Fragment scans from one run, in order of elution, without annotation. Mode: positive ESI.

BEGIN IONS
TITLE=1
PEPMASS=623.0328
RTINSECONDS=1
540.0068 100
623.0323 98
558.0172 44
477.9895 34
393.9707 24
475.9913 23
415.9743 18
455.9865 17
413.9750 15
541.0063 14
331.9497 12
333.9487 8
351.9616 8
168.0033 7
329.9620 6
287.9457 6
353.9569 6
457.9895 6
291.9373 6
274.9287 5
247.9292 5
290.9318 5
292.9202 5
478.9892 5
416.9581 4
373.9673 4
229.9232 4
167.9411 4
END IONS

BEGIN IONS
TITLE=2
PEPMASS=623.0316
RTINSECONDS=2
623.0330 100
540.0057 84
477.9908 27
558.0142 22
475.9923 19
455.9875 14
393.9721 14
541.0057 12
415.9723 10
413.9772 7
331.9536 7
351.9639 6
353.9580 6
478.9804 5
290.9266 5
289.9432 5
559.0351 5
391.9766 5
456.9876 4
329.9585 4
457.9832 4
395.9669 4
291.9396 4
168.0017 4
125.9924 4
269.9351 4
373.9673 4
250.9717 3
END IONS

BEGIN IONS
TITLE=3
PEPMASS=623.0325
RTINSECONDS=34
623.0313 100
540.0064 77
477.9906 36
558.0165 34
475.9928 19
393.9726 17
541.0112 17
415.9757 14
413.9786 12
351.9615 11
455.9848 11
289.9419 10
373.9688 9
457.9841 9
125.9931 9
395.9677 8
333.9505 7
352.9489 7
354.9411 6
290.9295 6
311.9441 5
269.9353 5
331.9531 5
291.9377 5
287.9463 5
478.9960 5
411.9875 5
336.9484 4
END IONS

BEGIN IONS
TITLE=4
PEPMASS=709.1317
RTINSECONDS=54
622.0289 100
623.0334 18
88.1139 13
539.9985 8
624.0202 7
89.1072 5
END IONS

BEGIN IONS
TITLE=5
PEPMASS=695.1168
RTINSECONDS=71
622.0282 100
623.0330 37
622.0872 15
137.0484 14
369.9192 13
374.2444 11
432.9373 10
476.0014 10
516.5927 10
562.9357 10
564.6821 10
514.9133 9
536.7647 9
493.8384 9
540.0118 9
613.0248 9
393.9675 9
477.9840 9
508.9002 8
398.8514 8
423.8120 7
466.7227 7
470.7984 7
562.0446 7
566.8287 7
569.9423 7
543.8156 6
554.7778 6
END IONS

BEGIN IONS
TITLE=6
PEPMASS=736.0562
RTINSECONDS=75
644.0092 100
115.0355 21
131.0020 17
367.0079 15
645.0169 13
646.0116 13
107.0211 12
364.9430 11
387.2418 11
677.9830 11
361.9946 10
518.2613 10
622.0233 10
330.8499 10
644.8428 10
546.8782 9
391.0415 9
644.3229 8
512.9532 7
663.0253 7
532.8712 7
208.9799 7
498.8740 7
593.9853 7
646.5500 7
582.8900 6
604.7012 6
637.1076 6
END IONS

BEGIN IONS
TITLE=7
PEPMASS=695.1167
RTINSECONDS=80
622.0286 100
623.0385 29
531.0371 15
526.8312 15
510.2553 14
240.9853 12
526.9042 12
622.1489 12
115.0357 12
404.9205 11
632.3597 11
530.8035 10
602.8011 10
508.8195 10
570.9630 10
314.9344 10
477.8464 10
475.9190 9
574.4166 9
582.2661 9
250.9265 9
359.3669 9
584.7342 9
651.4520 9
507.0051 8
394.0898 8
473.8181 8
536.0281 8
END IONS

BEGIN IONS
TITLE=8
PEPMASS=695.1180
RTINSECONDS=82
622.0277 100
623.0385 19
661.3524 17
409.9440 16
550.8425 15
339.2182 15
623.1012 15
545.9454 14
316.9660 12
475.9840 12
490.8875 12
558.0241 12
413.2671 11
448.9192 11
468.9283 11
530.8905 11
412.8187 10
460.9218 10
342.7089 9
624.0543 9
454.8435 9
528.9229 9
542.0601 9
673.2449 9
566.8381 8
562.8837 8
625.0280 7
510.9470 7
END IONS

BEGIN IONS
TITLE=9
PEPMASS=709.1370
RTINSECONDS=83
622.0321 100
623.0374 13
88.1101 13
143.0870 12
588.4022 11
228.0066 10
623.9941 10
540.0298 10
558.0079 9
646.0035 9
473.2466 9
620.5874 9
464.8346 8
354.8738 7
476.9599 7
613.9202 7
306.9736 7
620.8697 7
352.9778 6
436.4846 6
511.9535 6
470.9661 6
477.9719 6
523.9692 6
559.8360 6
362.8834 5
404.9601 5
624.9628 5
END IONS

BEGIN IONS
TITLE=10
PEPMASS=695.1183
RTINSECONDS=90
622.0351 100
379.9382 16
621.3314 13
527.1782 13
591.1016 13
227.0564 13
217.0831 12
256.0092 12
623.0333 12
539.9982 12
453.9327 11
267.0315 10
309.9346 10
523.0194 10
578.9136 10
382.9198 10
572.8648 9
401.7469 8
622.7047 7
266.9731 7
577.0020 6
513.9578 5
END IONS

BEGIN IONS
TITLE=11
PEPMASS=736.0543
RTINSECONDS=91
644.0113 100
645.0154 18
377.0067 12
507.1976 12
600.9382 11
478.8768 11
641.1932 11
622.0204 10
468.4593 10
115.0362 10
130.9964 10
554.0804 9
512.7686 8
599.1901 8
499.9889 8
77.0495 8
408.8621 8
334.8864 8
410.9308 8
647.9559 8
516.9226 7
445.0528 7
576.7344 7
580.8089 7
556.7555 6
597.0073 6
534.9702 5
592.3005 5
END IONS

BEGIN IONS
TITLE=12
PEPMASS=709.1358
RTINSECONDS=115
622.0281 100
623.0326 25
237.0455 16
622.2333 15
542.0046 15
416.0562 14
570.7589 14
88.1127 13
466.7485 13
522.8328 13
622.1309 12
597.1968 12
279.9499 11
436.9295 11
423.7302 11
486.8748 11
584.8881 11
537.8891 10
400.8070 10
478.9030 10
527.8080 9
485.8490 9
583.0387 9
415.9670 9
512.8676 9
386.9758 8
474.8702 8
476.2400 8
END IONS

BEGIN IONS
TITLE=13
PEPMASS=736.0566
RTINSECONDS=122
644.0104 100
115.0395 38
645.0134 14
167.0278 11
434.3450 11
594.7950 10
622.0194 10
650.0023 8
509.8786 8
570.9398 8
130.9988 7
595.1102 7
628.9608 7
556.9482 7
536.9540 7
577.0595 6
553.1314 6
474.9052 6
646.0125 6
398.9430 5
582.9384 5
645.2218 5
638.7196 4
646.1512 4
116.8745 4
712.0019 4
END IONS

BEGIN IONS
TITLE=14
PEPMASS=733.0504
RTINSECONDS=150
644.0081 100
377.0155 17
645.0126 16
115.0378 12
644.0875 10
442.3018 9
648.2291 9
566.9849 7
643.8082 7
522.9464 7
493.8561 7
548.8196 7
515.7617 7
590.8113 7
635.1622 6
322.3325 6
601.9131 6
639.1613 6
548.7544 6
608.8828 6
623.9053 6
643.9365 5
502.9134 5
576.9683 5
551.8320 5
249.0627 5
500.9761 5
622.0344 5
END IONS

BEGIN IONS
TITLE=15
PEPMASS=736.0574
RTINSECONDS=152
644.0091 100
645.0164 18
347.0835 13
622.0214 13
350.7521 11
671.9045 10
302.9022 10
377.0183 9
606.9665 8
646.0496 8
638.9954 8
156.9842 8
518.9493 8
533.8765 7
644.1412 7
401.0299 7
490.0424 7
563.8133 7
602.0302 7
631.3255 6
149.0158 6
534.9012 6
241.0779 6
367.0117 6
409.8797 6
510.9471 6
642.1298 6
514.8638 5
END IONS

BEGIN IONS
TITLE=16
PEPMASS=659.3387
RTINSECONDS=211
245.1145 100
489.2303 30
217.1372 23
490.2398 18
196.1149 16
242.1561 14
244.8766 14
292.0921 14
393.3009 14
430.1910 14
471.2167 14
228.0728 13
427.2563 13
461.2247 13
112.9917 12
162.0960 12
413.2711 12
490.3194 12
470.0394 12
250.0424 11
300.0787 11
415.2373 11
467.1993 11
560.2546 11
192.2314 11
447.2443 11
246.1661 11
497.2012 11
END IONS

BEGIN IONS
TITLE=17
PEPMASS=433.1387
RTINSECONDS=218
228.0627 100
217.1277 24
101.0246 16
176.0982 16
184.1682 16
242.1378 16
269.1341 16
363.1378 16
229.0678 15
331.9609 15
431.2531 14
144.8355 14
142.0903 14
123.1280 13
234.0411 13
266.1617 13
216.0359 13
281.0354 12
295.1955 12
298.1915 12
366.4522 12
122.9097 11
148.0009 11
246.0759 11
314.2069 11
271.2121 11
120.0810 11
180.9560 11
END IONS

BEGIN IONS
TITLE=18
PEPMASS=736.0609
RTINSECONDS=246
644.0104 100
645.0139 21
115.0384 9
272.1559 8
228.1452 7
440.8195 7
643.0073 7
563.2948 7
397.0357 7
543.9043 6
377.0380 6
293.0139 6
627.7850 6
628.3230 6
472.3486 6
462.0711 6
282.8814 5
461.3236 5
312.1927 5
213.1150 5
622.0498 5
644.1722 5
657.1832 5
663.3228 5
680.3200 5
189.0972 4
607.8441 4
492.8015 4
END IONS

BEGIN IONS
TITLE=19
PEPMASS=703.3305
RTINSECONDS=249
644.0091 100
645.0095 12
562.1060 10
485.2641 9
622.0300 9
365.1898 9
369.1894 9
147.1484 9
447.1858 9
280.9120 9
701.3536 9
602.3206 9
184.0954 8
484.2861 8
625.3412 8
608.9320 8
261.0494 8
648.2191 8
648.5633 8
213.1559 7
312.1607 7
345.1533 7
550.9733 7
499.2914 7
650.0069 7
358.9978 7
584.3354 7
684.2396 7
END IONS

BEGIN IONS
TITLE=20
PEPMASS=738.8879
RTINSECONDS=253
644.0077 100
645.0043 31
253.1140 21
115.0380 19
727.3716 15
300.9096 11
371.1478 11
86.1003 11
121.0874 11
553.8610 10
429.1902 10
289.0936 9
466.2380 9
551.2864 9
417.0505 9
363.2090 9
415.2379 9
674.2982 9
171.0778 9
514.8552 8
730.3707 8
348.9194 8
212.7499 8
210.1167 8
383.8463 8
536.2726 8
557.2345 8
562.8985 8
END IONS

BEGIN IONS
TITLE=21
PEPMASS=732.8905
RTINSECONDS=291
644.0118 100
645.0098 19
132.9994 14
619.0245 11
115.0379 11
590.2029 11
635.8940 10
427.2032 10
664.9410 10
511.0911 10
644.0677 10
261.0688 9
408.9748 9
421.8624 9
622.0223 9
541.0935 9
224.8840 9
725.2274 9
539.2870 9
263.1316 8
558.1073 8
370.0226 8
540.9594 8
625.7441 8
571.7568 8
619.2223 8
583.1685 8
569.3400 8
END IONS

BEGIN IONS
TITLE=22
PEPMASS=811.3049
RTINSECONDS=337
425.1356 100
426.1425 41
427.1363 23
211.0167 11
348.0697 10
639.8306 10
429.1492 9
425.2018 9
435.1990 9
409.1589 9
701.9388 9
408.3523 8
428.1408 8
228.8694 8
340.8755 8
410.1701 8
369.1019 8
398.0940 7
411.1649 7
222.9122 7
609.7618 7
623.8167 7
419.2741 7
652.1886 6
575.1512 6
729.0069 6
498.1643 6
572.1375 6
END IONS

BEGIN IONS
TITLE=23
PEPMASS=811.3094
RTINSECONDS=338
425.1368 100
426.1406 44
142.9518 11
502.9229 10
660.9903 9
151.0198 9
659.9788 9
237.1192 8
411.1730 8
489.2248 8
512.2111 8
258.8735 7
168.9783 7
296.9230 7
435.4521 7
703.0189 7
296.8168 7
428.1327 7
554.7832 7
595.8671 7
656.9285 7
254.0285 7
372.9961 7
336.1721 6
662.9236 6
660.1371 6
422.2752 6
575.5137 6
END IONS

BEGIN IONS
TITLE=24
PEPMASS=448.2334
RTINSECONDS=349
133.0647 100
341.1985 23
297.1330 18
134.0709 16
151.0746 15
203.0230 14
105.0743 13
53.9379 13
62.9049 12
130.0631 12
107.0870 11
188.9496 11
202.1035 11
228.1212 11
242.9459 11
336.0044 11
385.1912 11
117.9300 11
224.8901 10
311.1819 10
398.2169 10
399.2306 10
314.2119 10
103.0547 10
297.1765 9
445.2435 9
135.0776 9
196.9707 9
END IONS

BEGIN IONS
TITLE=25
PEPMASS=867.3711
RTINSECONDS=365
453.1673 100
454.1717 28
437.1964 15
455.1694 14
456.1736 9
457.2041 5
438.1956 4
263.0511 4
537.4838 4
230.7376 4
233.2536 4
369.6978 4
453.0777 4
164.0762 3
329.7626 3
128.0600 3
157.0092 3
305.1901 3
606.5801 3
682.9874 3
752.8461 3
835.2207 3
224.2496 3
493.0087 3
296.9640 3
689.5958 3
760.0848 3
289.9425 3
END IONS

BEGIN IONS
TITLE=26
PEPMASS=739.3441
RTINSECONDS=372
437.1929 100
438.1950 28
737.4982 20
644.0121 12
129.1081 10
254.1614 9
202.1119 9
284.8539 8
324.1436 8
229.1129 8
273.1602 8
329.1600 8
115.0870 8
279.8137 7
645.0120 7
277.1434 7
325.1604 7
445.2292 7
558.9013 7
184.0712 7
314.0427 6
493.1631 6
594.9937 6
607.4517 6
284.1933 6
644.0911 6
734.4536 6
646.0500 6
END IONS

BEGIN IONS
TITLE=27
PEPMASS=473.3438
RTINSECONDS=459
473.3459 100
193.0389 13
196.1373 13
280.3026 12
169.0841 12
337.1565 12
387.3669 12
409.0471 12
303.1860 11
387.8013 11
97.0250 11
211.0598 11
196.0899 11
345.9254 11
128.0442 10
153.0565 10
451.4330 10
178.0874 9
345.2404 9
357.7033 9
471.3421 9
228.9835 9
309.1371 9
264.2840 8
337.2588 8
427.2278 8
281.1419 8
470.4190 8
END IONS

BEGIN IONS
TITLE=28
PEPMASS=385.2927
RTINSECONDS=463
385.2892 100
324.3240 22
246.9529 13
191.1032 11
325.3231 11
117.0013 10
120.0440 10
179.1714 9
184.0792 9
227.8569 9
224.9347 9
168.9730 9
208.9283 9
265.0019 8
283.2671 8
255.0654 8
323.2934 7
131.0875 7
327.1003 7
272.8284 6
130.0766 5
181.1726 4
END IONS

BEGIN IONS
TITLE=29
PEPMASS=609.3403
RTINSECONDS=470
609.3409 100
184.0727 16
268.2349 13
223.0665 13
95.0846 12
267.0154 12
481.3556 10
124.0806 10
267.2786 10
467.3847 10
257.1237 10
330.8285 10
281.2488 10
489.3478 9
563.1956 9
379.0207 9
185.0056 9
212.0980 9
313.2718 9
328.2159 8
229.1401 8
450.3697 8
507.0011 8
607.3292 8
289.9764 8
357.1474 8
382.1618 7
606.1396 7
END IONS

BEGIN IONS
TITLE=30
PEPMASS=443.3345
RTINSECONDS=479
443.3307 100
123.0441 13
203.0483 10
299.2426 10
89.0617 9
209.1121 9
231.0636 9
202.1078 8
319.1853 8
324.1444 8
341.1834 8
384.2823 8
272.2507 7
273.0056 7
349.2793 7
441.3093 7
441.4118 7
109.0998 6
142.8637 6
273.2422 6
287.1599 6
315.1813 6
357.3499 6
385.3039 5
399.2763 5
210.1597 5
359.2652 5
384.3758 5
END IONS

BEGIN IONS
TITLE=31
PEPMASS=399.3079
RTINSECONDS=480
399.3068 100
264.2677 28
191.0154 18
265.2707 15
102.0964 13
115.9673 13
125.9653 11
165.0171 11
324.2020 11
343.2319 11
147.0786 10
144.0114 10
146.0486 10
144.0877 9
237.9494 9
89.8627 9
112.9960 9
317.2034 9
394.4612 8
161.9595 8
242.1131 8
397.2296 8
296.2895 8
339.2295 8
216.0798 8
379.3225 8
295.9748 7
169.0480 7
END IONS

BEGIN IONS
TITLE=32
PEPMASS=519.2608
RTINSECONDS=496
519.2615 100
363.1714 21
364.1748 19
251.0482 14
121.1006 13
341.0150 13
140.0717 13
251.0937 12
172.1038 12
500.3585 11
252.0522 10
175.0316 10
478.3773 10
310.1379 9
421.2302 9
436.0537 9
344.9430 9
278.2466 8
308.1178 8
462.4515 8
291.1998 8
465.7489 8
371.3011 7
331.3313 7
496.9849 7
462.3746 7
343.1658 7
152.0622 6
END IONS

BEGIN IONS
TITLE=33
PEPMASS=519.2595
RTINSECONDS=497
519.2606 100
103.0386 15
255.0593 15
182.1131 14
289.1849 14
354.2308 13
408.1997 13
97.1015 12
185.1165 12
333.3244 12
511.8963 12
291.2914 12
517.2984 11
355.0806 11
294.1277 10
281.1523 10
344.2198 10
364.1729 10
493.7242 10
234.1898 10
363.1707 10
463.3069 10
307.1032 9
285.1796 9
433.3308 7
516.3539 7
346.8618 7
410.3270 7
END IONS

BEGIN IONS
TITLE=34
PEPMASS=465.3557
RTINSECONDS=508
368.3515 100
465.3540 59
311.2935 53
328.3220 23
102.0901 21
369.3606 18
312.2993 16
111.1380 13
81.0811 12
394.3667 12
277.1138 12
417.0791 12
193.0899 11
329.7701 10
412.3751 10
84.0814 10
146.1135 10
83.0819 10
107.9672 10
180.9026 10
397.2735 10
135.0777 10
238.1765 9
267.2713 9
296.1529 9
322.3222 9
327.1581 9
93.0718 9
END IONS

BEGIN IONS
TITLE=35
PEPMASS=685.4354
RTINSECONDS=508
353.2648 100
685.4319 82
354.2650 39
547.4816 26
264.2649 17
89.0693 15
300.1929 14
329.1603 14
151.9422 14
326.1091 14
480.1790 13
326.2707 13
357.1814 13
133.0889 13
366.2243 12
640.3034 12
333.0886 12
379.1447 12
565.3538 12
333.9271 11
351.1622 11
682.3438 11
132.8459 11
552.3092 10
641.4860 10
523.3199 10
610.4074 10
622.3878 10
END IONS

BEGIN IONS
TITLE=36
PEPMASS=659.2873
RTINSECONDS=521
659.2867 100
495.2660 30
657.3715 20
551.3321 12
639.3404 12
383.1183 11
583.2463 11
54.0606 11
74.0228 11
203.1788 10
245.1818 10
280.9954 10
363.1605 10
451.2727 10
549.4861 10
196.1346 10
223.0901 9
307.0682 9
541.3850 9
299.9138 9
195.2058 9
280.8488 9
282.1195 9
301.1440 9
421.2299 9
46.0289 8
567.9275 8
604.5206 8
END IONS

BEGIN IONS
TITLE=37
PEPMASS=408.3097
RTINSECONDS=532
184.0731 100
264.2662 93
250.1783 56
195.0198 36
178.1210 35
206.1548 35
164.1144 34
201.0142 33
123.1214 33
263.1027 33
133.9824 32
97.1053 31
182.0862 31
109.0978 30
121.1071 30
265.2804 30
267.1778 30
196.1068 29
195.0865 28
186.0751 28
405.0409 28
182.0380 27
103.0406 27
218.1095 27
206.9362 26
184.1036 25
86.0929 24
94.0254 24
END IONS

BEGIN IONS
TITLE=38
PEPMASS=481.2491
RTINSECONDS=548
481.2482 100
131.0853 12
235.0593 11
479.3255 10
139.9893 10
193.0567 10
425.1891 9
359.2392 8
230.0166 8
276.0789 8
326.2957 8
203.1080 8
307.2565 8
239.1499 7
115.0316 7
370.2485 7
265.1413 7
109.0999 7
125.0968 7
313.1558 7
405.2050 7
159.0759 6
229.1251 6
269.1277 6
301.1096 6
351.2366 6
368.3499 6
309.1234 6
END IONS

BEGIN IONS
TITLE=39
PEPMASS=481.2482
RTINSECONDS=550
481.2488 100
275.0817 19
308.8997 11
131.0830 10
426.1918 10
228.2292 9
283.2626 9
109.1041 9
282.8947 9
276.0888 8
291.2539 8
205.1073 8
404.2691 8
423.3255 7
425.1849 7
235.0605 7
153.0861 7
314.2612 7
343.2651 7
189.1108 7
309.0465 7
478.3336 7
157.1089 7
179.0678 7
238.1794 7
405.3330 6
440.2770 6
184.0712 6
END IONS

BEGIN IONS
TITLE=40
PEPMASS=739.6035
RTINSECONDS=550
381.2977 100
382.3000 23
184.0738 15
164.0068 6
186.0724 4
185.0740 4
603.5373 3
302.2421 3
204.0867 3
265.2707 3
181.9227 3
666.4442 3
599.4971 3
601.5153 3
117.0895 3
277.1468 3
280.1364 3
282.1730 3
252.0679 2
385.2462 2
369.3539 2
238.8671 2
512.1974 2
126.0568 2
223.1994 2
267.3013 2
685.4313 2
698.3041 2
END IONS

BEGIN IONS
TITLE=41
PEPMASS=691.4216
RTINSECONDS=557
691.4202 100
552.4993 23
553.5089 22
215.1430 17
123.0840 16
446.1879 15
419.1604 15
185.0787 15
414.2221 15
688.4693 15
447.1906 15
193.0844 14
371.2477 14
682.3336 14
204.0924 14
391.1758 14
483.5085 13
235.1339 13
313.3459 12
117.0896 12
335.2654 12
294.2029 12
634.5722 11
545.4031 11
281.1290 11
461.3495 11
555.4391 11
336.1877 11
END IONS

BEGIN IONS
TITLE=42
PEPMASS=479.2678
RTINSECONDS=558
479.2693 100
268.1469 16
199.1499 16
423.2191 14
105.0723 13
269.3004 13
161.0954 12
232.1933 11
441.3286 10
210.1944 10
124.9300 10
415.3309 9
138.0977 9
234.0162 9
477.2515 9
248.8715 9
462.9942 8
477.4209 8
300.0652 8
297.1421 7
323.1719 7
402.2292 7
477.3253 7
254.9511 7
245.0573 6
345.1495 6
199.2368 5
END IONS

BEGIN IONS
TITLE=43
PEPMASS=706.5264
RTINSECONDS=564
184.0746 100
563.5103 16
605.5480 14
606.5631 10
112.1208 9
95.0905 9
59.0556 8
614.4930 8
233.1790 7
416.8963 7
233.2233 7
572.2849 7
303.1448 7
186.0837 7
278.1505 7
242.2772 7
246.1540 7
313.2754 7
105.1131 7
447.3838 7
98.0577 6
109.0979 6
235.2435 6
125.0034 6
230.9370 6
611.6384 6
348.2180 6
564.6119 6
END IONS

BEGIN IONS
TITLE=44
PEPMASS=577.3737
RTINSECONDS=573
537.3079 100
538.3202 94
116.0173 25
577.3768 20
347.1704 20
460.2568 18
466.2526 17
120.0768 17
287.9962 17
574.5160 17
339.1966 17
115.8389 16
357.1136 16
168.0776 15
543.2525 15
113.0404 14
347.1407 14
107.0870 14
115.0742 14
197.0824 14
447.3206 14
261.1171 14
481.1027 14
95.0846 13
361.1304 13
430.8144 13
465.2414 13
490.1961 13
END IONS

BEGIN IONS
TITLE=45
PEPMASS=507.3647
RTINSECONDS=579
507.3586 100
195.1024 24
194.9392 19
504.2810 19
346.2508 17
237.1128 17
323.1789 17
113.0995 16
155.1083 15
376.3432 15
125.0655 14
155.0079 13
251.1281 13
375.3374 13
284.1228 13
491.4075 13
86.0965 12
290.2064 12
365.2164 12
463.3461 12
505.6767 12
244.8363 12
214.1757 11
242.2873 11
279.2253 11
313.2733 11
293.1702 11
504.4437 11
END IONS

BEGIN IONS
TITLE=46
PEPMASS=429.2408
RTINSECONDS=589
229.0026 100
179.0009 69
213.0061 62
214.9862 41
180.9813 41
197.0117 34
198.9901 33
427.3034 33
232.9935 32
247.0666 29
247.0101 25
181.0027 24
266.0709 23
214.0070 22
230.0014 20
198.0085 20
263.0582 20
427.2545 20
194.9970 19
200.9853 19
196.9787 19
265.0568 19
182.9769 17
164.9852 16
199.8404 15
179.9998 15
236.0225 15
283.0416 14
END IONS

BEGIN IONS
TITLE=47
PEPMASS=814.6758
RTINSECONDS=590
184.0734 100
264.2691 19
616.6030 11
617.5982 11
634.6109 10
265.2729 9
252.2714 6
635.6120 6
184.1089 6
618.6176 5
282.2808 5
604.6009 5
185.0752 4
619.6163 4
614.6155 4
178.9027 3
57.9320 3
605.6169 3
796.6682 3
115.0741 3
145.0460 3
63.9115 3
636.6108 3
283.2924 3
371.1628 3
133.0910 3
211.2129 3
341.3046 3
END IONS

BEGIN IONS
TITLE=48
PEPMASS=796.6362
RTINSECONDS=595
403.2371 100
459.3054 65
347.1771 63
404.2432 32
184.0772 25
291.1196 22
460.3098 20
348.1832 19
349.1811 14
338.3494 14
190.2085 14
793.4999 14
282.3198 13
117.0917 13
180.1493 13
264.2614 12
275.1416 12
525.1902 12
414.3187 12
794.4948 12
347.2763 11
481.2900 11
460.3845 11
601.4697 11
349.2684 11
659.5919 11
277.2095 10
309.1792 10
END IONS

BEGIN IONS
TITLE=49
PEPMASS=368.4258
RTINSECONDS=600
368.4256 100
202.0131 12
117.0702 9
184.8974 9
361.8208 8
185.9124 8
256.2574 8
165.9275 6
366.7911 6
202.1120 6
269.2940 6
109.0999 6
184.0712 5
183.1850 5
278.0642 5
324.3238 5
268.1340 5
END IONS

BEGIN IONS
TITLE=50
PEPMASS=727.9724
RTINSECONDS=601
200.1216 100
727.9735 59
229.1433 48
203.1267 44
261.1738 42
685.4376 41
145.0851 37
87.0445 36
184.0780 27
258.1626 26
724.9941 22
686.4415 20
319.2130 19
457.2796 19
605.5510 19
262.1653 17
201.1269 16
589.5079 16
418.2530 16
229.1882 15
292.1876 15
149.9784 15
214.1730 14
99.0780 14
117.0913 14
666.4903 14
186.1266 14
399.1535 13
END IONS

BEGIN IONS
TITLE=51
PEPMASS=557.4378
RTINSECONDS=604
557.4365 100
445.2502 10
472.7546 10
169.0893 9
439.4098 9
186.1239 8
446.1441 8
401.2216 8
311.1713 8
179.1396 8
290.1422 8
353.1241 7
121.0655 7
182.1587 7
208.1303 7
295.1342 7
303.3108 7
177.1656 7
203.1319 7
296.9811 7
520.4496 7
199.1611 7
282.2765 7
494.9925 7
519.5567 7
363.1704 7
555.3605 6
295.2742 6
END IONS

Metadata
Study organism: Homo sapiens
Acquired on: maXis
Preparation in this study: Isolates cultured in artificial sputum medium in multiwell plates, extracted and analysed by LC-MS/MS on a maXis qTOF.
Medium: artificial sputum medium
Material: culture
Data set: CF Strains ASM Media
MassIVE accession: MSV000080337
